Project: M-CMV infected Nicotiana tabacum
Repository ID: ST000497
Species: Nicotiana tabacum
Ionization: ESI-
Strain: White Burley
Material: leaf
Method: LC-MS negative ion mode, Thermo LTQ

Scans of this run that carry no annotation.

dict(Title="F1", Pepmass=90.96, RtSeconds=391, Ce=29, mz_values=[59.94,76.93,88.86,90.75], intensity_values=[0.002,0.002,0.011,1.000])

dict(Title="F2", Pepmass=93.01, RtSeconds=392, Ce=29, mz_values=[59.90,73.89,92.76], intensity_values=[0.002,0.005,1.000])

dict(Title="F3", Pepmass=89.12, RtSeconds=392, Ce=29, mz_values=[87.79,88.70], intensity_values=[0.070,1.000])

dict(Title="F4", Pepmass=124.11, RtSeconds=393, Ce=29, mz_values=[59.78,61.70,78.34,79.51,90.40,91.02,91.88,92.78,96.84,103.90,104.89,105.97,123.89], intensity_values=[0.026,1.000,0.024,0.685,0.020,0.029,0.097,0.071,0.036,0.134,0.363,0.074,0.539])

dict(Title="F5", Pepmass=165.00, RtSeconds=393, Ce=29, mz_values=[59.72,60.78,71.74,73.69,74.84,75.83,83.93,84.89,86.89,90.84,91.83,92.72,100.83,101.89,102.86,103.94,105.78,114.76,117.92,119.00,120.33,121.08,122.02,132.12,132.97,133.94,135.65,136.88,143.17,144.24,145.91,146.85,147.93,148.91,149.79,164.93], intensity_values=[0.061,0.087,0.039,0.201,0.184,0.113,0.029,0.040,0.064,0.063,0.083,0.117,0.168,0.765,0.142,0.030,0.034,0.049,0.146,0.153,0.169,0.224,0.071,0.083,0.157,0.044,0.203,1.000,0.033,0.056,0.026,0.370,0.062,0.490,0.097,0.250])

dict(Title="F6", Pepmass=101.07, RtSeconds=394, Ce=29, mz_values=[72.78,81.82,82.94,100.80], intensity_values=[0.013,0.018,0.006,1.000])

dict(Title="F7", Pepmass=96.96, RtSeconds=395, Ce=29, mz_values=[52.70,96.80], intensity_values=[0.032,1.000])

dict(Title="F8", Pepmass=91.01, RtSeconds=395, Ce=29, mz_values=[89.81,90.76], intensity_values=[0.093,1.000])

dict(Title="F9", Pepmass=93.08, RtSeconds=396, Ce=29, mz_values=[71.95,73.93,92.79], intensity_values=[0.001,0.005,1.000])

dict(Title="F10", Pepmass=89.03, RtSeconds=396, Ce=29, mz_values=[75.91,88.86], intensity_values=[0.001,1.000])

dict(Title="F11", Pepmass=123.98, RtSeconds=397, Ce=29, mz_values=[60.73,61.70,79.47,91.86,92.85,103.89,104.93,123.95], intensity_values=[0.025,1.000,0.691,0.038,0.032,0.115,0.207,0.544])

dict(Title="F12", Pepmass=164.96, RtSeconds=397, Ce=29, mz_values=[59.78,60.86,72.97,73.80,74.86,75.80,76.85,84.73,86.29,87.22,90.90,92.80,100.06,101.12,101.85,102.83,103.90,104.99,105.85,118.05,118.88,119.80,120.88,122.05,131.90,132.97,133.97,134.95,135.92,136.93,146.32,146.96,148.00,148.96,149.93,164.96], intensity_values=[0.052,0.109,0.107,0.314,0.345,0.120,0.045,0.066,0.065,0.054,0.048,0.121,0.078,0.225,0.848,0.257,0.059,0.070,0.044,0.117,0.094,0.065,0.507,0.098,0.113,0.282,0.061,0.119,0.385,1.000,0.161,0.266,0.098,0.476,0.117,0.335])

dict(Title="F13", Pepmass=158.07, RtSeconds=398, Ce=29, mz_values=[97.01,111.74,112.90,113.90,114.96,128.95,138.95,158.07], intensity_values=[0.007,0.020,0.023,0.006,0.006,0.008,0.016,1.000])

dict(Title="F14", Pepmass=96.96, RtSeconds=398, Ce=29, mz_values=[52.74,96.64], intensity_values=[0.032,1.000])

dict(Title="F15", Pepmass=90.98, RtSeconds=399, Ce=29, mz_values=[88.87,90.72], intensity_values=[0.005,1.000])

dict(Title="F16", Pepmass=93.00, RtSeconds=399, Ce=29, mz_values=[60.91,92.81], intensity_values=[0.007,1.000])

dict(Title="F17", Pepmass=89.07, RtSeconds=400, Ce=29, mz_values=[70.92,88.75], intensity_values=[0.005,1.000])

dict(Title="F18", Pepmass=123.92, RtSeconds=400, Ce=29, mz_values=[59.80,61.17,61.79,79.65,91.76,92.72,103.88,104.81,105.97,123.84], intensity_values=[0.022,0.067,1.000,0.843,0.050,0.066,0.070,0.253,0.035,0.555])

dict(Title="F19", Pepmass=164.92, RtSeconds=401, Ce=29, mz_values=[59.63,60.83,73.77,74.87,75.79,82.88,83.70,84.77,86.87,91.15,92.92,100.23,100.87,101.84,102.89,104.05,104.97,105.97,114.89,117.85,118.87,120.19,120.81,121.99,129.66,131.81,132.86,133.95,135.02,136.07,136.95,146.80,148.21,148.84,149.92,164.99], intensity_values=[0.103,0.139,0.267,0.276,0.135,0.024,0.048,0.057,0.069,0.077,0.127,0.067,0.089,0.794,0.249,0.063,0.027,0.033,0.077,0.063,0.103,0.125,0.579,0.057,0.048,0.063,0.270,0.101,0.118,0.337,1.000,0.490,0.120,0.617,0.059,0.404])

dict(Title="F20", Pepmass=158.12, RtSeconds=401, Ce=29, mz_values=[111.78,112.88,114.87,128.98,139.06,141.00,158.10], intensity_values=[0.012,0.021,0.006,0.007,0.013,0.005,1.000])

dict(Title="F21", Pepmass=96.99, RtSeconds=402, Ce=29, mz_values=[52.73,96.85], intensity_values=[0.025,1.000])

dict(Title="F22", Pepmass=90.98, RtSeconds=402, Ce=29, mz_values=[70.96,90.80], intensity_values=[0.003,1.000])

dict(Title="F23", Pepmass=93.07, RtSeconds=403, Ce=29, mz_values=[60.94,73.80,92.78], intensity_values=[0.006,0.011,1.000])

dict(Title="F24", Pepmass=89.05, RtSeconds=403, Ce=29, mz_values=[58.92,60.95,88.68], intensity_values=[0.001,0.002,1.000])

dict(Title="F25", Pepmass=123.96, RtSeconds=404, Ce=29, mz_values=[59.80,61.75,79.53,103.91,104.89,105.88,123.91], intensity_values=[0.037,1.000,0.672,0.076,0.225,0.029,0.437])

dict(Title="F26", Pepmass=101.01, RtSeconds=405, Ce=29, mz_values=[72.78,81.81,82.87,100.72], intensity_values=[0.011,0.032,0.006,1.000])

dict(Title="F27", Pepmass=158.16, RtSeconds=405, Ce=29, mz_values=[111.89,112.81,114.92,139.00,139.94,158.06], intensity_values=[0.023,0.025,0.007,0.013,0.009,1.000])

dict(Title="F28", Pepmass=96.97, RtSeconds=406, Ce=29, mz_values=[52.73,96.78], intensity_values=[0.039,1.000])

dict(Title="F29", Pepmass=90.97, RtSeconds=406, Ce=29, mz_values=[58.89,72.88,90.81], intensity_values=[0.001,0.001,1.000])

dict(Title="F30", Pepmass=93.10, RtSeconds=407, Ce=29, mz_values=[72.95,92.79], intensity_values=[0.007,1.000])
